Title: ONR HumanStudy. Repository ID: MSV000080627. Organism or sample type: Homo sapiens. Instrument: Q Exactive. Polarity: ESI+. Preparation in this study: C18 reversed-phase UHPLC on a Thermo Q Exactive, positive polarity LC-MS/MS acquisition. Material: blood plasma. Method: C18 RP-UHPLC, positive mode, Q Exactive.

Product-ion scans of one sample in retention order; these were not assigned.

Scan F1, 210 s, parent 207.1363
84.9597  999; 143.9968  481; 102.9701  216; 125.9862  175; 120.9808  107; 162.0073  57; 191.0701  39; 207.1389  32
115.9639  32; 203.9380  30

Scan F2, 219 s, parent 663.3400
188.0706  999; 315.1381  823; 315.1009  577; 233.0918  357; 333.1142  209; 184.0758  199; 269.0934  88; 425.1394  67
663.3354  66; 86.0969  62; 553.0695  50; 326.8528  48; 146.0620  48; 376.4005  46; 97.0517  46; 400.0477  46
338.1324  45; 107.9640  42; 57.0043  42

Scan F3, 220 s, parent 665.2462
315.1378  999; 188.0706  925; 315.1007  679; 233.0919  405; 333.1071  228; 269.0915  178; 316.1416  156; 316.1037  145
232.0837  140; 189.0769  120; 162.0569  112; 187.0888  110; 101.0242  91; 205.1002  85; 184.0758  84; 443.1537  80
291.1013  79; 215.0840  76; 315.0636  61; 234.0975  45; 334.1129  37; 297.0919  37; 189.1043  36; 160.0768  33

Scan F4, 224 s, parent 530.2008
443.1408  999; 172.9427  409; 190.9532  384; 425.1301  336; 195.9587  293; 444.1442  241; 213.9691  225; 407.1188  151
154.9319  130; 345.1734  90; 426.1333  86; 363.1841  84; 327.1619  66; 445.1405  60; 466.1579  50; 448.1458  37
408.1322  33; 56.9652  32

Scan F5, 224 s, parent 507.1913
443.1415  999; 270.1975  701; 172.9430  480; 190.9538  344; 213.9728  318; 195.9614  288; 121.1024  254; 444.1530  241
425.1382  208; 115.9652  188; 214.9670  171; 199.1134  121; 345.1397  92; 407.1264  83; 463.1193  82; 426.1421  82
255.1761  79; 231.9821  67; 213.9355  62; 445.1441  60; 151.1129  59; 136.9232  58; 345.1795  56; 154.9337  56
346.1414  49; 81.0705  47; 490.2731  45

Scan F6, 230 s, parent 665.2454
315.1380  999; 315.1011  975; 188.0706  913; 233.0912  436; 333.1135  270; 443.1529  256; 511.1980  251; 316.1421  241
205.0980  235; 187.0892  200; 172.0780  185; 232.0874  176; 269.0960  173; 316.1036  168; 101.0244  153; 529.2177  150
229.0998  138; 512.2108  132; 189.0767  127; 215.0837  118; 184.0751  77; 162.0558  69; 297.0905  65; 291.0989  61
425.1411  56; 341.1187  50; 160.0768  48; 270.0956  47; 199.0875  46; 232.0265  45; 530.2184  45; 251.1204  40
327.3438  39; 146.0625  39; 557.6868  37; 187.0743  37

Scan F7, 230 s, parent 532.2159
172.9427  999; 195.9588  840; 445.1566  814; 190.9533  762; 213.9693  721; 427.1462  278; 154.9341  259; 486.1828  208
446.1597  184; 89.0598  84; 347.1952  82; 365.1980  81; 428.1588  74; 487.1960  71; 136.9230  71; 409.1447  70
447.1665  63; 56.9657  57; 258.2324  50; 468.1792  47

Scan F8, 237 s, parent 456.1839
142.9386  999; 415.1622  76

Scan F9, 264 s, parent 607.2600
607.2634  999; 487.2482  135; 469.2360  114; 184.0764  110; 488.2479  40; 104.1079  27; 454.9856  24; 129.9592  23
94.9552  23; 58.9613  23; 74.9592  19

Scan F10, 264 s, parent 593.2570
472.2730  999; 184.0734  728; 454.2623  688; 552.2291  510; 180.1019  397; 473.2857  303; 229.9675  235; 303.1741  189
455.2740  181; 553.2399  100; 104.1080  85; 428.2889  83; 490.2879  81; 571.2574  66; 570.2510  59; 310.3420  54
81.0703  47; 227.1927  45; 97.9072  45; 60.0815  35

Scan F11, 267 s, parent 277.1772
213.9225  999; 277.1761  228; 231.9327  213; 236.9382  163; 183.9121  139; 204.0435  99; 201.9224  95; 55.9348  93
214.9225  76; 169.9329  73; 203.9383  69; 124.0871  59; 149.0234  53; 219.9366  39; 254.9521  38; 156.0132  38
95.0865  36; 81.0705  32; 213.8940  32; 109.1022  31

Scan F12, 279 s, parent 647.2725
299.1380  999; 300.1418  168; 184.0733  121; 264.2719  81; 441.1741  75; 255.1145  62; 299.1058  56; 443.1874  38
190.0884  36; 148.0768  33; 285.1259  30

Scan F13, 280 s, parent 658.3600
448.3206  999; 110.0600  701; 339.2672  550; 321.2621  246; 464.3255  181; 229.1621  165; 466.3392  161; 184.0760  154
337.2578  147; 215.1803  118; 192.1029  107; 135.1180  74; 225.1672  64; 465.3232  62; 107.0864  61; 484.3430  60
177.1287  59; 133.1022  55; 284.7286  51; 213.1665  49; 119.0863  49; 81.0704  48; 95.0864  48; 161.1334  46
364.4142  44; 199.1510  43; 86.0970  43; 145.1025  42; 211.1486  41; 121.1023  40; 149.1335  40; 391.1759  39
123.1172  34; 264.2462  33; 94.8961  32

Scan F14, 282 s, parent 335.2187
335.2183  999; 184.0756  57; 81.0706  41; 193.1251  30; 148.9448  28; 291.2022  27; 137.1351  26; 104.9386  25
95.0866  24; 83.8865  23; 67.0550  22; 57.0707  20

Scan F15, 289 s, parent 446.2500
119.0855  999; 135.0806  297; 133.0649  200; 184.0734  182; 120.0890  108; 107.0866  78; 149.0616  75; 69.0342  34
86.0970  32; 147.0671  31

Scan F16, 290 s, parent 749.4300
184.0733  999; 437.1931  935; 86.0965  220; 438.2050  198; 185.0791  129; 104.1075  46; 84.0813  43; 129.1029  38
535.4551  35; 70.0659  32; 416.3289  31; 692.1951  31; 258.1640  31

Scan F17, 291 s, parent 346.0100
112.0994  999; 302.0179  430; 217.0266  187; 70.0654  152; 184.0757  139; 174.0108  110; 172.0315  110; 186.0477  105
162.0106  94; 230.0009  94; 303.0251  89; 132.9471  88; 243.0090  84; 114.9357  83; 157.0066  58; 99.0921  49
212.0256  48; 95.0164  46; 90.9481  46; 132.9829  45; 258.0313  45; 202.0070  39; 130.9672  36; 81.0704  35
109.1023  34; 116.9516  33; 93.0706  33; 97.1016  32; 114.9727  32; 171.9937  32; 158.0152  32

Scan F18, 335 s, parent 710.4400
86.0964  999; 527.3711  859; 184.0734  770; 146.9818  505; 651.3628  480; 528.3751  361; 652.3669  240; 529.3864  161
653.3696  106; 710.4344  93; 185.0793  55; 87.1006  49; 85.0293  48; 71.0738  44; 71.0863  40; 165.0934  40
125.0008  36; 175.0749  36; 527.2963  30

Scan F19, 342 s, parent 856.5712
184.0734  999; 86.0964  483; 146.9818  429; 673.5178  67; 185.0771  62; 124.9999  57; 675.5402  43; 95.0854  40
81.0700  37; 71.0738  34; 674.5209  33; 67.0545  31; 57.0703  31; 87.0998  30

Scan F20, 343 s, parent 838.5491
184.0734  999; 86.0964  506; 146.9818  327; 655.4902  193; 656.4930  94; 185.0769  86; 657.5041  72; 124.9999  58
779.4799  43; 71.0731  35; 60.0811  31

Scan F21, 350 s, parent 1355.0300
184.0735  999; 146.9818  444; 86.0965  234; 185.0771  63; 780.5504  45; 597.4860  42

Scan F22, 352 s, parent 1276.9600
146.9819  999; 86.0965  378; 184.0762  232; 780.5695  99; 597.4909  64; 81.0705  42; 95.0861  38; 599.5102  38
109.1026  36; 57.0707  36

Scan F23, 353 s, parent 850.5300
184.0734  999; 86.0965  342; 146.9820  258; 667.4567  52; 669.4809  46; 185.0795  39; 184.0502  34

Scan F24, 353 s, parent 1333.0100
184.0734  999; 146.9818  632; 86.0965  329; 185.0782  50

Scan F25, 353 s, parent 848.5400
184.0734  999; 146.9818  426; 86.0964  342; 185.0780  59; 125.0013  41; 597.4966  36; 57.0707  32

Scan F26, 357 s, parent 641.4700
361.2324  999; 362.2345  214; 641.4724  207; 97.1021  50; 361.1909  48; 83.0862  42; 73.0288  39

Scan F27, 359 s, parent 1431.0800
146.9818  999; 86.0964  480; 184.0733  124; 651.5421  102

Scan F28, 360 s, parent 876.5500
184.0734  999; 146.9817  266; 86.0964  258; 124.9999  59; 185.0794  46

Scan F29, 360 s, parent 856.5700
184.0734  999; 86.0964  270; 146.9821  178; 125.0011  62; 185.0793  48

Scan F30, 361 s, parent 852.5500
184.0734  999; 86.0964  183; 146.9818  125; 125.0012  49; 185.0794  40
